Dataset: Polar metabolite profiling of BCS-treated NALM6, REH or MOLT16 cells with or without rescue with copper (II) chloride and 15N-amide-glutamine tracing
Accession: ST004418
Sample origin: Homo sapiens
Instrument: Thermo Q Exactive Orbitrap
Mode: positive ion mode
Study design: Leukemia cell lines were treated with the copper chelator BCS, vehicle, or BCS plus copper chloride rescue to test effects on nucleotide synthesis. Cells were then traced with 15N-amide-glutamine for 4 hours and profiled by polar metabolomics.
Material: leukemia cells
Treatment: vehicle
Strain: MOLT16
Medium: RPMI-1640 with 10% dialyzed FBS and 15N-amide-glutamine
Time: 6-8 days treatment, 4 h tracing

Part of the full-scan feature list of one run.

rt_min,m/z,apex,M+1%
2.62,283.029,2.6e5,-
2.62,138.092,2.4e5,-
2.62,680.474,2.0e5,-
2.62,211.046,1.9e5,-
2.62,461.010,1.7e5,-
2.62,261.086,1.6e5,-
2.62,404.074,1.6e5,-
2.62,352.320,1.3e5,-
2.65,280.100,2.0e5,-
2.67,198.186,1.7e5,-
2.70,168.123,5.2e5,-
2.70,130.159,1.5e5,-
2.70,214.180,1.4e5,-
2.72,251.102,8.4e5,-
2.72,373.062,2.3e5,-
2.72,839.626,1.7e5,-
2.74,188.056,6.4e5,-
2.74,130.086,2.8e5,-
2.74,89.060,1.7e5,-
2.74,193.144,1.6e5,-
2.74,336.325,1.3e5,-
2.77,197.092,6.8e5,-
2.77,124.091,4.8e5,-
2.77,337.102,3.5e5,-
2.77,283.091,3.1e5,-
2.77,227.103,2.0e5,-
2.77,133.086,1.4e5,-
2.79,124.064,6.0e5,-
2.79,298.096,2.8e5,-
2.79,229.070,2.6e5,-
2.79,225.087,2.4e5,-
2.82,299.086,2.3e5,-
2.82,171.124,2.2e5,-
2.82,206.066,2.0e5,-
2.82,111.079,1.8e5,-
2.82,136.051,1.5e5,-
2.82,352.320,1.5e5,-
2.82,210.135,1.5e5,-
2.82,228.070,1.4e5,-
2.82,212.114,1.4e5,-
2.84,208.155,1.7e5,-
2.84,100.039,1.6e5,-
2.84,238.129,1.5e5,-
2.84,154.134,1.5e5,-
2.84,151.062,1.3e5,-
2.84,217.108,1.3e5,-
2.87,212.056,8.5e5,-
2.87,169.072,1.8e5,-
2.87,164.101,1.5e5,-
2.89,125.084,1.0e6,-
2.89,100.063,9.5e5,-
2.89,139.074,8.8e5,-
2.89,99.075,8.3e5,-
2.89,124.083,5.9e5,-
2.89,98.048,3.4e5,-
2.89,111.067,3.2e5,-
2.89,96.056,2.0e5,-
2.89,101.107,2.0e5,-
2.89,141.085,2.0e5,-
2.89,433.330,1.7e5,-
2.89,124.095,1.6e5,-
2.89,72.068,1.6e5,-
2.89,235.119,1.2e5,-
2.92,278.112,4.0e5,-
2.92,332.330,2.8e5,-
2.92,268.129,1.5e5,-
2.92,162.103,1.4e5,-
2.92,212.103,1.3e5,-
2.94,417.020,9.7e5,28
2.94,239.061,4.9e5,-
2.94,196.061,2.9e5,-
2.94,323.032,1.8e5,-
2.94,118.050,1.6e5,-
2.94,168.079,1.6e5,-
2.94,211.072,1.5e5,-
2.94,475.073,1.4e5,-
2.97,134.081,3.1e5,-
2.97,278.074,2.2e5,-
2.97,355.062,1.9e5,-
2.97,247.130,1.5e5,-
2.99,554.105,6.7e5,31
2.99,250.118,4.0e5,-
2.99,396.084,2.9e5,-
2.99,524.097,2.5e5,-
2.99,305.302,2.5e5,-
2.99,269.076,2.4e5,-
2.99,402.356,2.3e5,-
2.99,289.054,2.1e5,-
2.99,233.092,1.4e5,-
3.02,341.042,7.0e5,-
3.02,101.035,3.3e5,-
3.02,90.055,2.0e5,-
3.02,170.118,2.0e5,-
3.02,250.129,1.9e5,-
3.02,194.093,1.9e5,-
3.02,210.135,1.3e5,-
3.04,142.098,1.1e6,-
3.04,99.079,8.3e5,-
3.04,99.092,5.9e5,-
3.04,86.084,5.7e5,-
3.04,200.056,5.1e5,-
3.04,271.092,5.0e5,-
3.04,194.140,4.6e5,-
3.04,82.053,4.6e5,-
3.04,76.039,3.9e5,-
3.04,97.064,3.5e5,-
3.04,113.090,3.1e5,-
3.04,115.050,2.7e5,-
3.04,113.107,2.3e5,-
3.04,219.135,2.0e5,-
3.04,99.068,1.8e5,-
3.04,430.388,1.7e5,-
3.04,102.091,1.5e5,-
3.06,114.055,2.9e5,-
3.06,322.102,1.4e5,-
3.09,304.299,7.9e5,-
3.09,100.051,1.9e5,-
3.09,101.107,1.9e5,-
3.09,210.099,1.9e5,-
3.09,180.077,1.8e5,-
3.09,221.103,1.6e5,-
3.09,243.134,1.4e5,-
3.09,136.051,1.4e5,-
3.09,225.098,1.3e5,-
3.09,339.081,1.2e5,-
3.11,132.066,4.0e5,-
3.11,146.093,1.7e5,-
3.11,164.067,1.3e5,-
3.14,297.107,2.7e5,-
3.14,246.169,2.4e5,-
3.14,154.117,2.1e5,-
3.14,126.094,1.4e5,-
3.19,156.066,4.1e5,-
3.21,314.105,3.6e5,-
3.21,168.078,2.5e5,-
3.21,216.087,1.5e5,-
3.21,303.070,1.4e5,-
3.21,259.129,1.4e5,-
3.21,267.097,1.3e5,-
3.24,340.112,5.9e5,-
3.24,547.060,1.3e5,-
3.24,824.648,1.2e5,-
3.24,148.097,1.2e5,-
3.26,159.077,3.6e5,-
3.26,126.055,2.9e5,-
3.26,266.113,2.1e5,-
3.26,444.379,2.0e5,-
3.26,255.097,1.5e5,-
3.26,254.113,1.2e5,-
3.29,137.091,1.4e5,-
3.29,414.113,1.3e5,-
3.29,229.199,1.3e5,-
3.33,311.086,2.3e5,-
3.33,338.341,1.4e5,-
3.36,329.097,3.1e5,-
3.36,147.077,1.3e5,-
3.36,214.180,1.1e5,-
3.36,781.587,1.1e5,-
3.36,336.064,1.0e5,-
3.38,498.880,2.3e5,-
3.38,169.061,1.3e5,-
3.38,123.100,1.2e5,-
3.38,164.067,1.2e5,-
3.41,373.122,5.4e5,-
3.41,667.009,4.2e5,-
3.41,910.847,3.8e5,-
3.41,207.074,3.0e5,-
3.41,313.142,1.3e5,-
3.41,316.065,1.3e5,-
3.41,329.004,1.2e5,-
3.43,306.081,9.6e5,13
3.43,288.070,8.0e5,-
3.43,152.071,3.2e5,-
3.43,142.050,3.1e5,-
3.43,206.066,2.1e5,-
3.43,222.098,2.1e5,-
3.43,243.112,1.9e5,-
3.43,200.184,1.5e5,-
3.43,72.044,1.3e5,-
3.43,326.105,1.2e5,-
3.46,474.009,5.4e5,-
3.46,111.055,5.3e5,-
3.46,327.117,2.6e5,-
3.46,144.066,2.4e5,-
3.46,461.358,1.9e5,-
3.46,147.092,1.8e5,-
3.46,721.503,1.7e5,-
3.46,154.117,1.5e5,-
3.46,100.051,1.5e5,-
3.46,113.075,1.5e5,-
3.46,309.226,1.4e5,-
3.46,147.055,1.1e5,-
3.48,912.844,1.4e5,-
3.48,284.294,1.3e5,-
3.51,479.944,6.8e5,20
3.51,905.891,3.2e5,38
3.51,124.040,2.3e5,-
3.51,284.123,1.5e5,-
3.51,911.849,1.3e5,-
3.51,260.076,1.2e5,-
3.51,245.194,1.2e5,-
3.51,490.004,1.1e5,-
3.53,482.905,5.2e5,-
3.53,214.071,3.6e5,-
3.53,165.066,2.6e5,-
3.53,185.103,2.5e5,-
3.53,548.011,2.5e5,-
3.53,459.993,2.1e5,-
3.53,100.039,2.0e5,-
3.53,269.112,2.0e5,-
3.53,137.090,1.6e5,-
3.53,187.098,1.5e5,-
3.53,517.015,1.5e5,-
3.53,232.154,1.4e5,-
3.53,244.081,1.3e5,-
3.55,316.040,9.4e5,-
3.55,894.847,2.8e5,-
3.55,572.008,1.3e5,-
3.58,269.045,3.4e5,-
3.58,128.071,1.6e5,-
3.58,116.071,1.4e5,-
3.58,104.090,1.2e5,-
3.58,90.055,1.2e5,-
3.60,279.057,8.2e5,-
3.60,235.007,2.9e5,-
3.60,150.055,2.2e5,-
3.60,532.015,1.6e5,-
3.60,164.056,1.0e5,-
3.63,124.093,2.7e5,-
3.63,114.068,1.8e5,-
3.63,211.071,1.6e5,-
3.63,229.081,1.3e5,-
3.65,174.076,4.9e5,-
3.65,685.015,2.0e5,-
3.65,260.112,1.7e5,-
3.65,111.079,1.4e5,-
3.65,668.012,1.4e5,-
3.65,163.112,1.2e5,-
3.65,327.007,1.2e5,-
3.67,168.066,9.9e5,-
3.67,124.083,4.4e5,-
3.67,359.107,3.0e5,-
3.67,513.020,2.5e5,-
3.67,150.128,1.9e5,-
3.67,196.080,1.9e5,-
3.67,523.956,1.8e5,-
3.67,144.085,1.4e5,-
3.70,186.076,7.1e5,-
3.70,445.108,6.4e5,-
3.70,199.984,2.2e5,-
3.70,154.061,2.1e5,-
3.70,229.119,1.9e5,-
3.70,262.091,1.9e5,-
3.70,177.077,1.9e5,-
3.70,107.060,1.7e5,-
3.70,245.113,1.7e5,-
3.70,219.135,1.7e5,-
3.70,227.103,1.6e5,-
3.70,194.093,1.6e5,-
3.70,173.092,1.4e5,-
3.70,216.124,1.3e5,-
3.70,310.110,1.3e5,-
3.70,820.617,1.3e5,-
3.70,180.077,1.3e5,-
3.70,141.102,1.3e5,-
3.70,313.142,1.2e5,-
3.70,219.057,1.2e5,-
3.70,102.091,1.1e5,-
3.72,846.898,6.3e5,33
3.72,223.119,2.3e5,-
3.72,234.097,2.1e5,-
3.72,446.019,1.9e5,-
3.72,369.001,1.9e5,-
3.72,210.099,1.9e5,-
3.72,247.129,1.9e5,-
3.72,199.027,1.8e5,-
3.72,487.005,1.7e5,-
3.72,294.053,1.4e5,-
3.72,250.129,1.3e5,-
3.72,151.062,1.2e5,-
3.72,217.108,1.1e5,-
3.72,147.055,1.1e5,-
3.75,243.097,8.0e5,-
3.75,270.315,2.1e5,-
3.75,257.094,1.3e5,-
3.75,453.932,1.1e5,-
3.75,287.123,1.1e5,-
3.77,446.003,3.3e5,-
3.77,253.081,1.7e5,-
3.77,446.111,1.6e5,-
3.77,128.107,1.2e5,-
3.77,170.118,1.1e5,-
3.80,428.950,1.9e5,-
3.82,257.090,2.4e5,-
3.82,72.044,1.2e5,-
3.87,342.026,5.9e5,-
3.87,252.107,3.1e5,-
3.87,411.943,2.9e5,-
3.87,412.935,2.2e5,-
3.87,239.053,1.1e5,-
3.87,336.325,9.3e4,-
3.89,359.053,4.0e5,-
3.89,324.016,3.9e5,-
3.89,258.073,3.3e5,-
3.89,241.071,1.4e5,-
3.92,335.105,8.7e5,24
3.92,446.009,5.1e5,-
3.92,150.113,3.0e5,-
3.92,270.090,2.9e5,-
3.92,154.050,2.9e5,-
3.92,255.097,2.5e5,-
3.92,254.095,2.1e5,-
3.92,240.063,1.5e5,-
3.92,111.493,1.4e5,-
3.92,480.949,1.3e5,-
3.92,206.083,1.1e5,-
3.94,214.090,3.1e5,-
3.94,399.102,1.7e5,-
3.94,211.072,1.7e5,-
3.94,306.005,1.1e5,-
3.96,216.087,1.3e5,-
3.96,309.226,8.4e4,-
3.99,171.077,8.7e5,-
3.99,104.071,5.0e5,-
3.99,345.117,1.6e5,-
3.99,270.096,1.3e5,-
4.01,163.112,1.2e5,-
4.01,290.240,1.1e5,-
4.04,181.090,5.7e5,-
4.04,215.066,3.5e5,-
4.04,173.056,1.7e5,-
4.04,163.133,1.3e5,-
4.04,329.004,1.2e5,-
4.04,285.107,1.2e5,-
4.04,369.091,1.1e5,-
4.04,313.142,1.0e5,-
4.04,312.114,1.0e5,-
4.04,260.084,8.3e4,-
4.06,139.050,4.7e5,-
4.06,184.072,2.4e5,-
4.06,111.079,1.2e5,-
4.09,841.943,1.0e6,41
4.09,482.051,6.8e5,-
4.09,459.974,8.3e4,-
4.11,130.050,7.7e5,-
4.11,124.083,3.9e5,-
4.11,126.094,1.1e5,-
4.11,214.180,9.2e4,-
4.13,341.096,3.5e5,-
4.13,284.294,1.1e5,-
4.13,283.078,8.5e4,-
4.16,162.076,7.5e5,-
4.16,259.080,5.9e5,-
4.16,164.056,1.1e5,-
4.16,146.045,1.0e5,-
4.18,157.097,4.8e5,-
4.18,449.968,4.3e5,-
4.18,151.087,4.1e5,-
4.18,843.940,2.7e5,-
4.18,112.039,2.0e5,-
4.18,137.059,1.7e5,-
4.18,257.094,1.4e5,-
4.18,869.938,1.2e5,-
4.18,205.086,8.7e4,-
4.21,285.053,1.2e5,-
4.21,184.061,8.5e4,-
4.25,125.071,1.0e6,-
4.25,144.085,3.9e5,-
4.25,155.045,3.2e5,-
4.25,258.060,1.3e5,-
4.25,268.092,1.2e5,-
4.25,226.017,9.9e4,-
4.28,73.076,8.9e5,-
4.28,154.098,8.8e5,-
4.28,169.109,6.4e5,-
4.28,102.066,5.3e5,-
4.28,194.104,5.3e5,-
4.28,168.113,5.1e5,-
4.28,123.067,5.1e5,-
4.28,170.093,4.9e5,-
4.28,131.082,4.6e5,-
4.28,208.119,4.2e5,-
4.28,117.066,4.2e5,-
4.28,197.104,4.2e5,-
4.28,442.037,4.0e5,-
4.28,141.077,3.8e5,-
4.28,184.108,3.6e5,-
4.28,129.102,3.5e5,-
4.28,182.093,3.5e5,-
4.28,164.082,3.5e5,-
4.28,209.104,3.4e5,-
4.28,142.061,3.4e5,-
4.28,145.097,3.2e5,-
4.28,218.104,3.1e5,-
4.28,211.119,3.0e5,-
4.28,217.082,3.0e5,-
4.28,207.124,2.8e5,-
4.28,232.119,2.6e5,-
4.28,196.108,2.5e5,-
4.28,144.113,2.5e5,-
